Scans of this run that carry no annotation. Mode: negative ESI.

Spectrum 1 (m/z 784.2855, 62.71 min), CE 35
<mz>254.095 444.272 471.313 488.194 489.258 506.156 507.198 508.227 620.164 705.421 706.419 731.358 741.317 742.362 749.298 750.436 767.335 768.427</mz>
<i>1641 1310 1500 4309 4880 5063 6099 2123 1980 1339 1842 2419 10000 3904 3398 2773 8174 3972</i>

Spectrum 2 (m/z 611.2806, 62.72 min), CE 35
<mz>174.026 242.114 263.308 308.847 323.329 353.297 381.299 399.232 417.183 512.498 528.244 535.284 565.766 566.425 567.357 578.985 591.419 593.330</mz>
<i>532 1943 545 334 497 338 1357 456 7900 336 326 10000 459 1295 530 1454 569 822</i>

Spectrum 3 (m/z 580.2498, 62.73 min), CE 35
<mz>227.247 253.265 286.337 304.121 306.183 322.189 370.361 407.724 436.090 499.950 506.523 517.319 518.260 533.726 536.419 544.284 562.280 566.556</mz>
<i>655 464 2683 722 1042 10000 1383 776 1102 1035 450 719 630 532 1367 3760 4824 606</i>

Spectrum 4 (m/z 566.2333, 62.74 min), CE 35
<mz>171.081 179.081 210.146 254.086 272.180 289.996 308.110 332.289 437.277 486.469 512.298 522.140 548.373</mz>
<i>104 269 273 1015 1176 628 10000 106 204 201 163 181 434</i>

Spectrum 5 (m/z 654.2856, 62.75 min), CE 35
<mz>216.125 298.165 324.190 342.239 360.238 378.252 396.185 610.508 636.297</mz>
<i>542 133 273 1085 759 599 10000 135 183</i>

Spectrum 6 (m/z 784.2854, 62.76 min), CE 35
<mz>254.113 419.187 488.224 489.342 490.271 506.169 507.183 508.215 687.566 705.593 731.380 732.264 741.388 742.450 749.331 750.331 767.283 768.360</mz>
<i>1611 1753 3335 4714 2532 4827 6753 3689 1431 2244 1670 1606 10000 5356 4192 2242 8418 6582</i>

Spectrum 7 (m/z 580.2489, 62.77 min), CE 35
<mz>263.004 268.157 286.134 293.235 322.188 349.163 399.443 417.359 433.502 482.136 485.352 518.061 536.433 544.316 548.332 561.412 562.212 563.090</mz>
<i>569 825 3135 382 10000 746 507 327 360 421 334 981 2205 944 391 687 2004 570</i>

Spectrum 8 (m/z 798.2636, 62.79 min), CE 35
<mz>254.103 323.204 327.352 380.126 419.188 452.257 470.311 486.263 488.100 504.180 506.152 669.222 718.534 736.430 754.337 762.376 779.715 780.399</mz>
<i>1108 1398 978 657 1351 1005 2556 1356 2805 1929 3904 1616 1038 1448 10000 1791 1122 7139</i>

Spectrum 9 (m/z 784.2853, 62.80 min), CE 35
<mz>470.944 472.114 488.345 489.304 490.213 506.453 507.281 508.382 534.144 706.349 731.409 732.473 741.514 742.388 750.059 750.667 767.397 768.365</mz>
<i>1731 1989 1434 2026 3174 3948 4290 4451 1331 2969 1459 1799 3401 7236 2339 1401 3101 10000</i>

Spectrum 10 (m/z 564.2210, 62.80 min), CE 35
<mz>269.148 270.145 272.229 306.251 358.313 365.448 409.329 422.228 432.262 440.415 466.378 484.309 502.373 510.341 519.760 520.372 528.239 546.286</mz>
<i>5225 4177 603 1233 676 964 557 1119 978 1027 2018 10000 772 867 621 6260 1785 6118</i>

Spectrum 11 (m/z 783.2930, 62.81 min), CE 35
<mz>254.170 390.129 470.228 486.271 488.249 504.250 505.292 506.251 507.236 653.297 702.463 738.409 739.386 746.403 747.539 748.385 764.273 765.342</mz>
<i>1510 1148 1313 3242 3022 5049 2319 5586 1414 1589 1350 10000 3484 1531 1455 1566 7900 2395</i>

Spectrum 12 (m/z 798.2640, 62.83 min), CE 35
<mz>254.114 323.241 327.224 341.268 419.195 452.270 470.302 486.199 488.266 504.197 506.148 669.224 744.177 753.791 754.407 762.319 779.571 780.390</mz>
<i>654 840 1175 1110 1107 1781 1492 1246 2255 971 4753 2330 694 2229 10000 1008 1240 8276</i>

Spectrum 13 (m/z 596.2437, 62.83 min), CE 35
<mz>210.193 254.185 272.030 293.211 306.104 323.236 340.101 357.918 466.547 516.406 534.327 552.384 560.208 564.337 575.519 577.788 578.429 579.319</mz>
<i>479 2612 5771 512 1194 10000 684 512 506 779 1129 1357 440 1553 406 1170 1837 480</i>

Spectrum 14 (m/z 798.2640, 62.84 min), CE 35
<mz>327.261 419.144 452.144 453.262 470.231 486.162 488.310 504.226 506.193 507.300 669.358 670.425 736.434 754.316 755.307 762.200 780.250 781.282</mz>
<i>1652 1309 1952 1124 2245 1418 2466 1343 7446 2328 4119 1371 1287 7676 10000 1310 8755 7026</i>

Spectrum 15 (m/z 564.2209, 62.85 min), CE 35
<mz>269.144 270.181 272.197 306.159 358.369 401.246 409.410 422.349 432.222 440.399 466.285 484.298 502.315 510.233 518.370 520.288 528.333 546.299</mz>
<i>5337 5986 1030 2172 717 592 698 583 1831 1903 2319 10000 1283 1260 519 7271 2659 6802</i>

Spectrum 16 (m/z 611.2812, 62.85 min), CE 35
<mz>174.001 241.228 242.050 263.321 264.191 339.202 363.092 375.761 381.156 382.117 417.324 418.497 535.310 536.284 567.963 579.221 580.235 594.404</mz>
<i>638 533 3186 775 558 1846 1266 751 1538 922 1218 807 9243 10000 563 2096 1201 873</i>

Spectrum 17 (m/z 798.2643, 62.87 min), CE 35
<mz>254.077 323.187 327.102 341.143 419.203 452.173 470.233 486.106 488.231 504.222 506.174 582.238 669.297 718.274 753.420 754.438 779.610 780.347</mz>
<i>475 498 653 630 603 937 773 544 1318 1003 2852 645 1145 594 836 10000 1031 4932</i>

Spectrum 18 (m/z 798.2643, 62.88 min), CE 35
<mz>323.207 327.236 341.195 419.132 452.258 470.267 486.217 488.285 504.322 506.260 507.254 669.266 670.379 754.359 755.311 762.254 780.247 781.270</mz>
<i>1169 1595 1270 1161 1469 2878 1157 2871 1951 6948 1832 2368 2117 8560 8325 1475 10000 6284</i>

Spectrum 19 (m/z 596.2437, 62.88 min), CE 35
<mz>210.074 254.144 272.147 306.248 323.319 358.205 399.409 420.252 433.880 467.170 506.376 516.316 520.442 533.896 534.680 564.137 578.249 586.782</mz>
<i>382 1779 4717 604 10000 1049 322 638 319 395 313 780 644 524 528 626 2074 402</i>

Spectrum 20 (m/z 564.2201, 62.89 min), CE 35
<mz>269.121 270.208 272.317 286.230 306.218 353.407 365.318 409.310 412.356 432.305 440.453 466.221 484.233 501.943 510.348 520.366 528.133 546.138</mz>
<i>4375 4551 552 419 1207 486 737 1516 566 3081 1309 1125 10000 923 2144 4705 2561 3279</i>

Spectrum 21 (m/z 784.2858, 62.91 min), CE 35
<mz>254.126 323.156 377.227 419.165 426.216 444.321 452.193 470.232 488.201 506.178 619.346 655.408 704.500 730.398 739.882 740.520 748.389 766.226</mz>
<i>1718 1057 849 1288 858 2788 1793 1587 6460 10000 1515 1587 2148 3230 2834 6201 2800 8047</i>

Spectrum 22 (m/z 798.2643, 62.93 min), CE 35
<mz>327.168 341.198 434.275 452.290 470.232 471.253 486.270 488.306 489.278 504.374 505.539 506.196 669.293 736.560 754.326 755.452 780.319 781.297</mz>
<i>1217 1340 1278 1768 2490 1076 1179 2681 1266 1470 1305 4304 2224 1168 6284 7695 10000 5586</i>

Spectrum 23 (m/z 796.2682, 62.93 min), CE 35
<mz>323.026 325.303 426.709 442.277 452.257 470.223 472.237 486.320 504.328 506.180 666.646 667.305 700.494 734.427 744.648 752.292 777.713 778.336</mz>
<i>1133 1148 661 669 1322 1906 1108 1110 1840 2661 837 1455 871 674 636 10000 1149 5273</i>

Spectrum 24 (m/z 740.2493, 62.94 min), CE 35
<mz>290.025 308.192 405.265 441.271 454.171 559.402 564.344 570.298 578.425 618.290 642.325 643.990 660.187 680.402 686.277 696.286 704.269 722.240</mz>
<i>1998 6309 5518 2324 2700 3003 2571 1962 2930 2769 4934 2328 3533 2671 6299 7305 8325 10000</i>

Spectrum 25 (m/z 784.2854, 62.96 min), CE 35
<mz>254.157 377.192 408.322 419.279 444.298 452.232 470.365 488.312 506.130 532.238 550.266 619.397 655.384 704.448 730.355 740.476 748.335 766.165</mz>
<i>2822 1091 1461 1611 2491 1665 2583 8091 10000 1608 1979 1437 1639 1967 2474 7354 4653 9717</i>

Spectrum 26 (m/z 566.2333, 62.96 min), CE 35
<mz>179.164 210.071 254.086 255.068 272.110 273.066 290.087 291.225 308.044 309.101 324.154 505.193 521.123 523.186 530.956 548.173 549.245 550.164</mz>
<i>278 286 1317 679 1223 773 966 583 10000 7861 348 1163 366 779 245 242 540 247</i>

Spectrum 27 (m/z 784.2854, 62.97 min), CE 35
<mz>254.085 341.195 419.335 444.234 452.185 471.235 488.216 489.217 506.332 507.230 705.456 731.365 740.272 741.335 748.405 749.429 766.418 767.357</mz>
<i>1992 1635 2546 1615 1510 1520 8110 2362 10000 5371 1399 2407 2426 2910 1849 2500 4048 6362</i>

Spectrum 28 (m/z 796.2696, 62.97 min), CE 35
<mz>254.187 323.050 325.107 341.187 408.239 434.221 452.231 460.274 470.378 504.183 506.268 522.340 580.327 644.271 667.244 752.400 760.386 778.118</mz>
<i>502 825 549 449 479 639 778 455 1445 2057 1620 915 463 485 1152 10000 652 4141</i>

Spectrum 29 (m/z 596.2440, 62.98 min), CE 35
<mz>179.056 209.999 254.184 272.153 290.335 306.093 323.265 467.385 492.365 506.666 520.219 522.225 534.101 546.343 552.475 564.315 575.675 578.232</mz>
<i>302 251 1675 4009 544 770 10000 483 372 265 271 287 437 409 288 1021 367 2294</i>

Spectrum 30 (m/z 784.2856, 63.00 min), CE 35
<mz>254.080 408.230 419.254 426.101 444.201 452.234 470.328 488.260 506.233 619.405 655.227 686.395 704.522 730.368 740.515 748.399 765.555 766.436</mz>
<i>1873 1216 1400 1104 1442 1124 1958 5747 10000 1376 1788 1473 1470 1832 3838 2554 1299 6616</i>

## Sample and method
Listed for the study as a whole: Petroselinum crispum, blank sample
Acquired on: LTQ-FT (Thermo Fisher Scientific)
Sample: cultivar: Paramount; organism: Petroselinum crispum; treatment: cultivation shelf grown, 34S labeled
Title: LC-MS analysis of parsley
